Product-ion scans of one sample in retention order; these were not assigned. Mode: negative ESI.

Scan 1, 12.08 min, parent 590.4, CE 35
strong (>30%): 319.7
medium (5-30%): 320.7

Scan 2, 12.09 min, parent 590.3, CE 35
strong (>30%): 319.7
weak (<5%): 320.9 489.6

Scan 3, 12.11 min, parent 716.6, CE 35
strong (>30%): 252.6 254.6 716.2
medium (5-30%): 226.4 279.7 281.3 310.7 342.7 344.4 356.4 368.6 374.6 387.5 436.7 459.5 468.4 477.8 479.7 492.5 494.4 548.6 552.5 616.7 656.7
weak (<5%): 278.7 406.5 422.3 440.8 451.5 488.4 512.5 532.5 568.3 610.8 612.6 696.6

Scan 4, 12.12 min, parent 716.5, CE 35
strong (>30%): 252.6 254.6 716.3
medium (5-30%): 280.7 364.1 386.8 387.8 404.7 422.3 424.4 512.7 626.8 636.5 676.8 696.7
weak (<5%): 226.6 252.1 253.8 256.0 314.8 356.3 394.5 408.3 430.4 431.3 450.7 454.3 460.0 472.8 477.9 479.8 508.2 537.6 572.5 670.5

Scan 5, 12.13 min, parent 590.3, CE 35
strong (>30%): 319.7 409.6 429.7 449.8 469.7 489.7 509.8
medium (5-30%): 260.5 349.8 359.6 361.5 370.0 381.7 389.7 401.8 419.6 421.6 441.7 461.8 462.7 529.7
weak (<5%): 192.1 227.5 240.4 247.5 283.4 298.6 321.4 327.8 339.8 373.7 399.5 423.6 442.4 453.0 543.5

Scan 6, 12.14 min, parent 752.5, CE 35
strong (>30%): 302.6 303.6 332.4 465.7 752.3
medium (5-30%): 227.4 228.7 254.6 255.5 268.7 300.5 304.6 305.5 366.4 402.7 404.2 416.4 424.3 444.1 446.5 452.6 454.4 465.0 466.3 467.6 468.6 480.8 498.2 504.8 508.6 546.4 588.8 608.9 692.3 706.0 732.6

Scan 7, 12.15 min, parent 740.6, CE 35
strong (>30%): 278.5 280.6 304.6
medium (5-30%): 254.6 281.1 342.9 399.8 475.9 477.8
weak (<5%): 306.1 306.7 307.7 312.6 412.3 464.6 483.2

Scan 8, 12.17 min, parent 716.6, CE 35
strong (>30%): 716.3
medium (5-30%): 254.6 368.3 386.6 479.8 616.7 656.6
weak (<5%): 252.4 252.8 280.5 356.5 378.5 382.4 387.6 388.5 460.6 532.4 696.6

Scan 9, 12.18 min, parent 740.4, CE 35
strong (>30%): 278.5 280.5 304.7 477.6 740.2
medium (5-30%): 226.7 254.8 302.5 475.6 480.1 639.6
weak (<5%): 322.3 470.6

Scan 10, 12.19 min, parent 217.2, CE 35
strong (>30%): 156.3 196.4
medium (5-30%): 128.3 136.2 148.2 154.3 170.2 170.9 172.5 176.1 198.4
weak (<5%): 110.4 138.1 146.2 155.1 166.4 168.4

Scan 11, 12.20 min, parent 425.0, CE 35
strong (>30%): 300.4 316.5 318.6 344.4 364.4 384.4 404.4
medium (5-30%): 109.4 172.3 256.4 264.4 272.5 298.4 304.4 306.4 307.7 308.3 312.3 320.4 323.4 324.5 324.8 335.3 340.3 356.7 360.5 362.9 376.4 378.8 380.3 382.5 405.6 406.4 407.1
weak (<5%): 277.0 354.4

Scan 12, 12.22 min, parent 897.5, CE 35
strong (>30%): 420.6 897.5
medium (5-30%): 180.2 280.5 303.6 341.4 362.8 363.7 373.6 374.5 376.4 401.8 403.4 406.1 408.5 416.5 418.9 422.4 435.6 436.7 437.7 448.8 476.2 502.7 524.5 528.5 530.5 552.5 565.6 569.6 585.4 614.1 630.0 648.5 670.8 851.2

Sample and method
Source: Mus musculus
Mass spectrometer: ABI Sciex 5500 QTrap
Method: EMS with IDA, negative mode, C18
Genotype: wild type
Time: embryonic day 18.5
Material: embryonic eye lens
Sample: chromatography: Reversed phase; Thermo Accucore C18 (100 x 4.6mm, 2um)
Study: Deficiency in glutathione peroxidase 4 (GPX4) results in abnormal lens development and newborn cataract
Repository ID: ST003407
